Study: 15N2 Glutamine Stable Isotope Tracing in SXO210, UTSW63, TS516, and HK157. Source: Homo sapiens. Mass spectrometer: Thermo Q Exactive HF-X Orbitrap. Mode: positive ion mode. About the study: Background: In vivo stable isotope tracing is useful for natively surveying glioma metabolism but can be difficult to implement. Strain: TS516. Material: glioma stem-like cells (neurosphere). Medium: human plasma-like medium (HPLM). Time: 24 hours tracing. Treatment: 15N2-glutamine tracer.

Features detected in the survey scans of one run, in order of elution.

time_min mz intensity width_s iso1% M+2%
2.28 114.055 3.5e4 10 - -
2.28 736.573 3.4e4 17 - -
2.28 773.623 3.3e4 13 - -
2.28 790.621 3.3e4 16 - -
2.28 165.990 3.1e4 17 - -
2.28 431.084 3.1e4 8 - -
2.28 130.050 2.9e4 7 - -
2.28 328.319 2.7e4 23 - -
2.28 742.572 2.7e4 10 - -
2.30 244.263 6.5e4 8 - -
2.30 104.992 6.0e4 14 - -
2.30 115.094 5.5e4 21 - -
2.30 419.770 4.7e4 9 - -
2.30 236.017 4.5e4 21 - -
2.30 751.543 4.0e4 21 - -
2.30 631.564 3.4e4 34 - -
2.30 97.065 3.0e4 12 - -
2.30 313.328 2.7e4 21 - -
2.32 187.126 5.9e4 12 - -
2.32 393.317 4.6e4 12 - -
2.32 105.070 4.2e4 13 - -
2.32 321.314 4.0e4 28 - -
2.32 214.252 3.3e4 44 - -
2.34 674.509 3.6e4 12 - -
2.36 237.115 3.1e4 12 - -
2.38 719.575 4.8e4 27 - -
2.38 128.107 4.0e4 28 - -
2.38 755.575 3.7e4 84 - -
2.38 809.585 3.6e4 51 - -
2.38 747.569 3.6e4 7 - -
2.40 87.055 4.7e4 53 - -
2.40 393.027 3.9e4 49 - -
2.40 75.043 3.7e4 21 - -
2.40 230.174 3.2e4 12 - -
2.42 368.063 3.6e4 110 - -
2.42 116.107 3.4e4 20 - -
2.42 159.112 3.1e4 8 - -
2.42 842.587 3.0e4 28 - -
2.42 146.081 2.7e4 16 - -
2.44 382.043 5.0e4 34 - -
2.44 213.195 3.9e4 21 - -
2.44 277.190 3.4e4 7 - -
2.44 251.053 3.3e4 46 - -
2.44 137.045 3.1e4 23 - -
2.44 112.075 2.9e4 29 - -
2.46 198.148 9.1e4 13 - -
2.46 272.258 3.9e4 7 - -
2.46 85.039 3.1e4 20 - -
2.46 172.133 2.9e4 17 - -
2.46 729.560 2.7e4 79 - -
2.46 200.968 2.5e4 55 - -
2.47 207.017 2.6e5 120 - -
2.47 304.289 9.8e4 7 - -
2.47 304.291 7.3e4 8 - -
2.47 717.524 3.7e4 16 - -
2.47 690.504 3.3e4 24 - -
2.47 251.991 3.2e4 8 - -
2.47 142.086 2.8e4 14 - -
2.47 184.144 2.5e4 16 - -
2.51 194.997 7.3e4 54 - -
2.51 75.067 3.4e4 16 - -
2.53 148.096 1.7e5 21 - -
2.53 139.987 6.8e4 45 - -
2.53 393.317 4.1e4 47 - -
2.53 730.571 2.8e4 27 - -
2.55 167.092 4.5e5 22 - -
2.55 395.178 1.1e5 84 - -
2.55 128.070 6.0e4 35 - -
2.55 393.157 5.5e4 18 - -
2.55 248.035 3.5e4 10 - -
2.55 216.159 3.2e4 26 - -
2.55 175.147 3.0e4 17 - -
2.55 245.193 2.8e4 23 - -
2.57 224.851 5.5e4 14 - -
2.57 763.528 2.7e4 14 - -
2.61 188.091 8.6e4 72 - -
2.61 393.187 6.9e4 39 - -
2.61 126.970 3.4e4 34 - -
2.63 144.982 2.5e5 14 - -
2.63 146.980 1.0e5 13 - -
2.63 239.148 3.5e4 30 - -
2.63 222.083 2.7e4 14 - -
2.65 101.071 1.6e5 78 - -
2.65 304.202 3.5e4 36 - -
2.65 214.179 2.8e4 35 - -
2.65 272.258 2.7e4 23 - -
2.67 168.095 3.6e4 12 - -
2.67 393.192 3.3e4 15 - -
2.67 204.051 3.2e4 81 - -
2.69 118.065 5.2e4 19 - -
2.69 72.044 4.1e4 23 - -
2.69 393.030 3.3e4 34 - -
2.69 415.210 3.2e4 48 - -
2.69 167.154 2.6e4 32 - -
2.71 131.118 4.2e4 56 - -
2.73 208.934 2.9e4 20 - -
2.73 405.198 2.5e4 8 - -
2.75 117.065 5.4e4 20 - -
2.75 178.986 2.9e4 26 - -
2.77 326.231 3.4e4 50 - -
2.77 139.048 2.9e4 20 - -
2.79 245.099 3.8e5 25 - -
2.79 193.001 1.8e5 132 - -
2.79 208.117 6.3e4 41 - -
2.79 72.081 4.4e4 73 - -
2.79 240.143 3.9e4 28 - -
2.79 259.128 3.1e4 30 - -
2.79 235.118 3.0e4 23 - -
2.79 158.117 2.7e4 8 - -
2.81 225.051 1.5e5 126 - -
2.81 158.081 4.3e4 41 - -
2.81 170.153 3.6e4 16 - -
2.81 93.070 2.9e4 30 - -
2.81 276.145 2.5e4 14 - -
2.84 223.117 1.2e5 26 - -
2.84 88.021 2.8e4 20 - -
2.86 152.070 4.1e5 11 - -
2.86 127.061 4.1e4 71 - -
2.86 212.100 3.1e4 13 - -
2.86 192.138 3.1e4 13 - -
2.88 150.054 9.1e4 15 - -
2.88 124.075 4.0e4 15 - -
2.88 238.141 3.2e4 14 - -
2.88 384.234 2.9e4 78 - -
2.88 393.319 2.9e4 39 - -
2.88 321.314 2.9e4 16 - -
2.90 134.081 3.3e5 14 - -
2.90 250.093 3.3e5 29 10 -
2.90 106.086 1.5e5 15 - -
2.90 134.060 7.4e4 20 - -
2.90 261.073 6.7e4 29 - -
2.90 297.081 3.0e4 12 - -
2.90 811.600 3.0e4 29 - -
2.90 751.544 2.9e4 25 - -
2.90 258.278 2.8e4 27 - -
2.90 674.509 2.8e4 50 - -
2.90 252.048 2.6e4 40 - -
2.90 212.152 2.6e4 44 - -
2.90 747.570 2.5e4 26 - -
2.92 168.065 1.6e5 16 - -
2.92 730.571 3.3e4 54 - -
2.92 163.147 3.0e4 57 - -
2.92 123.091 2.9e4 20 - -
2.92 153.074 2.8e4 20 - -
2.94 116.070 8.5e4 25 - -
2.94 102.055 3.2e4 39 - -
2.94 369.121 2.9e4 21 - -
2.96 228.268 4.6e4 41 - -
2.96 144.065 2.7e4 11 - -
2.96 110.060 2.7e4 39 - -
2.98 165.990 3.1e4 62 - -
2.98 415.000 2.8e4 36 - -
2.98 248.035 2.8e4 27 - -
3.06 111.055 9.0e4 194 - -
3.06 237.115 3.1e4 12 - -
3.08 170.128 3.3e5 124 - -
3.08 113.115 4.8e4 39 - -
3.08 393.157 3.9e4 15 - -
3.08 151.096 3.6e4 6 - -
3.08 169.001 3.1e4 39 - -
3.12 126.970 2.7e4 21 - -
3.14 354.284 3.1e4 88 - -
3.16 263.095 9.6e4 34 - -
3.16 199.082 3.3e4 13 - -
3.16 211.169 3.2e4 49 - -
3.18 88.050 3.1e5 101 - -
3.18 720.589 2.7e4 12 - -
3.19 79.989 2.6e5 28 - -
3.19 99.055 2.1e5 206 - -
3.19 126.091 5.3e4 28 - -
3.19 73.039 5.1e4 22 - -
3.19 606.552 3.7e4 23 - -
3.19 75.043 3.6e4 69 - -
3.19 75.067 3.6e4 29 - -
3.19 284.989 3.2e4 68 - -
3.19 109.076 3.2e4 47 - -
3.19 158.081 2.9e4 16 - -
3.19 212.152 2.6e4 14 - -
3.21 236.034 8.8e4 20 - -
3.21 140.107 4.0e4 56 - -
3.21 98.096 3.5e4 33 - -
3.21 227.211 3.3e4 29 - -
3.21 98.984 3.1e4 55 - -
3.21 258.278 2.9e4 33 - -
3.21 251.991 2.6e4 61 - -
3.21 753.559 2.6e4 54 - -
3.23 118.061 1.9e5 28 - -
3.23 319.135 1.5e5 40 16 -
3.23 270.102 4.8e4 8 - -
3.23 703.544 4.5e4 9 - -
3.23 220.061 4.1e4 20 - -
3.23 352.320 3.8e4 9 - -
3.23 172.096 3.7e4 15 - -
3.23 285.094 3.5e4 7 - -
3.23 246.962 3.4e4 13 - -
3.23 482.235 3.0e4 14 - -
3.23 136.112 3.0e4 71 - -
3.23 97.065 2.9e4 14 - -
3.23 814.628 2.9e4 34 - -
3.23 101.034 2.9e4 20 - -
